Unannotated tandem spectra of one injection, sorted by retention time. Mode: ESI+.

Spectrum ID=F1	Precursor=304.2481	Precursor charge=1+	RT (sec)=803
- 111.1164	100
- 69.0700	69
- 199.1683	13
- 55.0547	11
- 53.0027	5
- 217.0381	2
- 83.0858	2
- 137.0791	2
- 91.0543	2

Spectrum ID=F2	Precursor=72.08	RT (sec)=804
- 72.0810	100
- 55.0547	21
- 57.0578	11
- 68.0124	1
- 53.0026	1

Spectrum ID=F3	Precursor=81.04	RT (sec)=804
- 54.0343	100
- 53.9976	30

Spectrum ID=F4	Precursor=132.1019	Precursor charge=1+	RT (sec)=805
- 132.1026	100
- 114.0910	62
- 70.0649	34
- 86.0967	11
- 90.0547	10
- 55.0546	10
- 87.0549	7
- 119.9268	7
- 58.0655	6
- 83.0728	6
- 50.0037	5

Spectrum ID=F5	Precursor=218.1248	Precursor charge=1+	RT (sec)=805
- 70.0650	100
- 175.1185	82
- 218.1236	44
- 60.0557	20
- 201.0994	15
- 116.0710	15
- 113.0703	8
- 130.0980	5
- 74.0238	4
- 71.0491	4

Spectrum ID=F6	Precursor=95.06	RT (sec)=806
- 53.9978	100
- 95.0602	74
- 54.0342	40
- 68.0496	19

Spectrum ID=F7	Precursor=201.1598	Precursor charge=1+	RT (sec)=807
- 142.0866	100
- 100.0756	94
- 83.0493	76
- 201.1590	65
- 72.0446	18
- 55.0544	17
- 60.0809	5

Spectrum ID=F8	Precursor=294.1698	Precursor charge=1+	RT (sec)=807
- 294.1717	100
- 56.0499	23
- 276.1602	21
- 116.1065	20
- 199.0754	19
- 74.0601	18
- 115.0542	15
- 173.0598	11
- 72.0810	10
- 128.0616	9
- 171.0816	9
- 91.0543	9
- 103.0545	9
- 161.0598	5

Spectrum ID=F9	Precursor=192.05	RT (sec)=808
- 84.0443	100
- 82.0287	62
- 128.0341	36
- 130.0502	27
- 56.0497	22
- 156.0296	21
- 110.0235	20
- 102.0547	9
- 174.0400	9
- 85.0285	7
- 146.0268	5
- 73.0022	5

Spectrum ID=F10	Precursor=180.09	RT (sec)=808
- 56.9652	100
- 116.0023	14
- 105.0333	12
- 97.9912	8
- 134.0124	4
- 162.0766	3

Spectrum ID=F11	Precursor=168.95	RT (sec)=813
- 128.9529	100
- 123.0548	22
- 62.9819	11
- 100.0755	4
- 95.0601	4
- 144.9103	3
- 141.9518	2
- 107.9985	2

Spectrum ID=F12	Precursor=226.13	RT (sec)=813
- 226.1301	100
- 167.0819	55
- 121.0759	55
- 149.0713	14
- 74.0601	12
- 138.0786	12
- 208.1187	11
- 110.0477	8
- 194.2395	7
- 56.0498	6
- 148.8988	6
- 151.0396	6
- 104.8927	5
- 151.0836	5

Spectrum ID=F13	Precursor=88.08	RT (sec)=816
- 70.0650	100
- 71.0491	4
- 53.0026	3

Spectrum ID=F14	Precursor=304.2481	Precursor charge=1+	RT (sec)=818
- 111.1163	100
- 69.0700	72
- 199.1684	13
- 55.0548	10
- 53.0027	5
- 83.0856	4

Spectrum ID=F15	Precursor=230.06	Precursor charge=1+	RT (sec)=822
- 189.0166	100
- 116.0012	78
- 60.0559	70
- 161.0229	34
- 63.9948	10
- 88.9902	9
- 108.0431	9
- 100.9904	8
- 100.0754	3
- 61.9790	3
- 171.0074	3
- 143.0115	3
- 86.0346	2

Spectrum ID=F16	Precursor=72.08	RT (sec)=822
- 72.0810	100
- 55.0547	20
- 57.0578	12
- 56.9810	1
- 56.0497	1

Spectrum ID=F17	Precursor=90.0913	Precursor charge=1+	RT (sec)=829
- 72.0810	100
- 90.0912	53
- 70.0650	12
- 73.0839	4
- 57.0573	3
- 56.0497	2

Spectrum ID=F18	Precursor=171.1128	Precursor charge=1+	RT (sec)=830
- 125.1075	100
- 171.1130	79
- 100.0755	31
- 72.0443	24
- 108.0804	15
- 84.0810	13
- 57.0573	12
- 55.0547	11
- 89.0707	11
- 113.1069	4
- 111.0920	4
- 83.0851	4
- 154.0867	3
- 125.0705	2

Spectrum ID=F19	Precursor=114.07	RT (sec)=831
- 86.0710	100
- 67.0856	12
- 63.9079	9

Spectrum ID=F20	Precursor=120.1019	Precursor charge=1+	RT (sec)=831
- 102.0910	100
- 84.0810	59
- 120.1013	45
- 58.0655	24
- 56.0497	16
- 53.0023	4
- 59.0493	4
- 74.0601	4
- 67.0544	4

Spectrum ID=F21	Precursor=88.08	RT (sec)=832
- 70.0650	100
- 58.0651	5
- 71.0685	4
- 71.0492	3

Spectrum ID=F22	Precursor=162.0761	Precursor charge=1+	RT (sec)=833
- 97.0284	100
- 144.0654	65
- 162.0766	47
- 69.0335	44
- 96.0443	17
- 127.0397	16
- 56.0497	13
- 115.0390	12
- 85.0278	12
- 98.0601	11
- 73.0282	9
- 72.0445	9
- 84.0444	8
- 60.0443	8

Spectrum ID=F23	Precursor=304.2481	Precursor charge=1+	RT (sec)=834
- 111.1164	100
- 69.0700	75
- 199.1685	12
- 55.0544	11
- 53.0027	6
- 83.0851	3

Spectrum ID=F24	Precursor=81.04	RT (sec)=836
- 54.0343	100
- 53.9977	21
- 62.9611	4

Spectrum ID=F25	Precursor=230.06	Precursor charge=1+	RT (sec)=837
- 189.0167	100
- 116.0012	65
- 60.0559	62
- 161.0229	37
- 108.0429	10
- 63.9949	10
- 88.9902	8
- 100.9904	5
- 171.0053	3
- 213.0277	2
- 61.9795	2

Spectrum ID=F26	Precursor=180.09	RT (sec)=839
- 56.9652	100
- 116.0022	14
- 162.0765	10
- 97.9911	9
- 105.0335	7
- 144.0649	4
- 134.0124	4
- 97.0285	3
- 74.9753	2
- 139.0175	2

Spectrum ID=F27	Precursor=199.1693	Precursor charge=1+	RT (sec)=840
- 69.0700	100
- 111.1165	69
- 55.0544	13
- 53.0024	8
- 158.1549	5
- 83.0858	5

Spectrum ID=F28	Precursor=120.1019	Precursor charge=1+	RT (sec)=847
- 102.0910	100
- 84.0810	59
- 120.1014	46
- 58.0656	30
- 56.0499	13
- 59.0493	6
- 67.0544	3
- 53.0026	3

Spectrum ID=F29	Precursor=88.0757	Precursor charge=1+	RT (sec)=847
- 88.0753	100
- 70.0650	64
- 53.0389	3
- 71.0492	2

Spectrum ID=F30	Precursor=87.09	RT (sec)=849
- 70.0650	100
- 53.0389	18
- 87.0919	11
- 71.0810	4

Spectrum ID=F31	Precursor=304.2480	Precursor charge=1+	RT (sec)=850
- 111.1163	100
- 69.0700	74
- 199.1685	13
- 55.0547	11
- 53.0027	6
- 83.0850	3
- 71.0491	2

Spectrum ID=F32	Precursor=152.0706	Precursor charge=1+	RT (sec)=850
- 110.0597	100
- 152.0710	66
- 65.0386	25
- 111.0442	24
- 92.0496	12
- 69.0699	9

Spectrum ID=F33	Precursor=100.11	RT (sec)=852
- 100.1123	100
- 55.0546	48
- 83.0858	43
- 72.0810	16
- 82.0652	9

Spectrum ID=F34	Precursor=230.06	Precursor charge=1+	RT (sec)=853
- 189.0168	100
- 116.0012	74
- 60.0559	60
- 161.0230	42
- 63.9948	12
- 108.0432	10
- 88.9902	8
- 100.9904	4
- 143.0115	4
- 213.0277	3
- 171.0074	3

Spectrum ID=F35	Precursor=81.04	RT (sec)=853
- 54.0343	100
- 53.9977	29
- 61.9392	4
- 69.0726	4

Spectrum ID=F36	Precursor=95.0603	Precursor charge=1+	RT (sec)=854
- 53.9977	100
- 95.0600	74
- 54.0343	62
- 68.0496	12
- 73.0566	4

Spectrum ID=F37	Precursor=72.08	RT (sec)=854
- 72.0810	100
- 55.0547	31
- 57.0578	13
- 56.0501	2

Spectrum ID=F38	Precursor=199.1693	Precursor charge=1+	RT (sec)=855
- 69.0700	100
- 111.1164	70
- 55.0548	18
- 53.0023	7
- 181.0733	3
- 158.1549	3
- 171.0880	3
- 57.0700	2

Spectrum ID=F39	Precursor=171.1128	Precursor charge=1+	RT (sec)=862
- 125.1076	100
- 171.1133	86
- 72.0445	23
- 89.0707	12
- 108.0804	10
- 84.0809	9
- 57.0577	4
- 55.0543	4
- 111.0919	4
- 83.0851	3
- 125.0705	3
- 72.0810	2
- 96.0684	2

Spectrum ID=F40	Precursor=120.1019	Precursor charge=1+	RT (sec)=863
- 102.0910	100
- 84.0810	60
- 120.1014	49
- 58.0656	45
- 56.0499	13
- 59.0494	7
- 53.0023	3
- 67.0544	2

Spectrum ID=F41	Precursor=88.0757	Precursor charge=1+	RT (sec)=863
- 88.0753	100
- 70.0650	54
- 60.0809	3
- 71.0492	3
- 73.0140	2
- 53.0389	2

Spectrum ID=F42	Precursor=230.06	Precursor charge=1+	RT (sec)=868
- 189.0169	100
- 116.0012	74
- 60.0560	61
- 161.0230	35
- 63.9947	10
- 108.0432	9
- 100.9895	7
- 88.9902	4
- 213.0277	4
- 86.0346	3
- 61.9795	3
- 143.0115	3

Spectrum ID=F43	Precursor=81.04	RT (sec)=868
- 54.0343	100
- 53.9977	10
- 77.0859	5

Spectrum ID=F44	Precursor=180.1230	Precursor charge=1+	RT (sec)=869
- 56.9652	100
- 116.0022	15
- 97.9911	12
- 105.0336	9
- 180.1229	5
- 134.0124	3
- 139.0190	3

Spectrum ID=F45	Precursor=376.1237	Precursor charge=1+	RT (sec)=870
- 165.0544	100
- 137.0592	73
- 183.0650	70
- 123.0442	36
- 91.0543	8
- 85.0285	6
- 109.0655	6
- 68.9970	5
- 134.9309	4
- 147.9673	4
- 67.0544	3
- 59.0829	3

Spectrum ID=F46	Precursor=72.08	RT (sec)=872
- 72.0810	100
- 55.0547	23
- 57.0578	12
- 56.0497	1
- 53.0389	1

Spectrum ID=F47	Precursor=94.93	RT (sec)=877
- 53.9977	100
- 54.0342	52
- 94.9300	31
- 68.0496	19
- 52.0281	3

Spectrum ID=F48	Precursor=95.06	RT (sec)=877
- 53.9978	100
- 95.0600	75
- 54.0342	63
- 68.0496	7
- 88.0972	5

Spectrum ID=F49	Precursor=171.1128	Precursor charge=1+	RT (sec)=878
- 125.1076	100
- 171.1133	82
- 72.0445	25
- 89.0707	12
- 55.0543	9
- 57.0578	9
- 111.0920	6
- 108.0805	6
- 84.0810	4
- 113.1080	3
- 153.1028	2
- 72.0804	2
- 83.0851	2

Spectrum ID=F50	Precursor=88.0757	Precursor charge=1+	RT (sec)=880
- 88.0753	100
- 70.0650	52
- 71.0492	6
- 53.0389	2
- 53.0023	1

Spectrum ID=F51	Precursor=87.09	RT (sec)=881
- 70.0649	100
- 87.0919	20
- 53.0389	5
- 58.0651	3
- 54.0787	3

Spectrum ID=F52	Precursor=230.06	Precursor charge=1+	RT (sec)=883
- 189.0164	100
- 230.0568	94
- 116.0010	92
- 60.0558	72
- 161.0226	43
- 63.9952	11
- 108.0432	11
- 88.9902	6
- 100.9904	5
- 171.0075	5
- 213.0307	3
- 86.0347	3
- 130.0784	2
- 132.0062	2

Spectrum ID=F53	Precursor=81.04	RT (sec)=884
- 54.0343	100
- 53.9976	27

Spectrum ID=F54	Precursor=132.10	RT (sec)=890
- 132.1024	100
- 58.0655	26
- 114.0922	12
- 88.0753	9
- 70.0649	8
- 114.1211	7
- 112.8586	7

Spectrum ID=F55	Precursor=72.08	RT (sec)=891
- 72.0810	100
- 55.0547	27
- 57.0578	16
- 60.1410	1
- 68.8814	1

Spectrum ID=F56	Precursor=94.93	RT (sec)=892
- 94.9293	100
- 53.9977	74
- 54.0342	43
- 68.0496	9

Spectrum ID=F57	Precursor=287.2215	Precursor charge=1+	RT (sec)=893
- 111.1164	100
- 69.0700	69
- 55.0546	11
- 171.1496	4
- 256.2164	3
- 194.1496	3
- 179.8318	3
- 53.0026	3
- 71.0492	3

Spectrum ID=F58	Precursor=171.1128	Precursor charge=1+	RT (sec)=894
- 125.1077	100
- 171.1134	72
- 72.0446	25
- 89.0707	12
- 108.0804	12
- 57.0573	10
- 111.0919	9
- 84.0809	9
- 55.0547	8
- 154.0867	3
- 97.0756	3
- 144.8573	2

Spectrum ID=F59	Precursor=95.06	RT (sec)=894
- 53.9978	100
- 95.0601	93
- 54.0344	56
- 68.0496	11
- 77.8816	4

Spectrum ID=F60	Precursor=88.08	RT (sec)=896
- 70.0650	100
- 53.0023	3
- 53.0389	3
- 60.0810	3
- 67.0065	2

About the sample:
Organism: Homo sapiens
Instrument: Q Exactive
Method: pHILIC, Q Exactive, positive mode MS/MS
Extract: chloroform/methanol/water (1:3:1)
Smoking: Smoker
Clinical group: resistant hypertension patients
Material: urine
Data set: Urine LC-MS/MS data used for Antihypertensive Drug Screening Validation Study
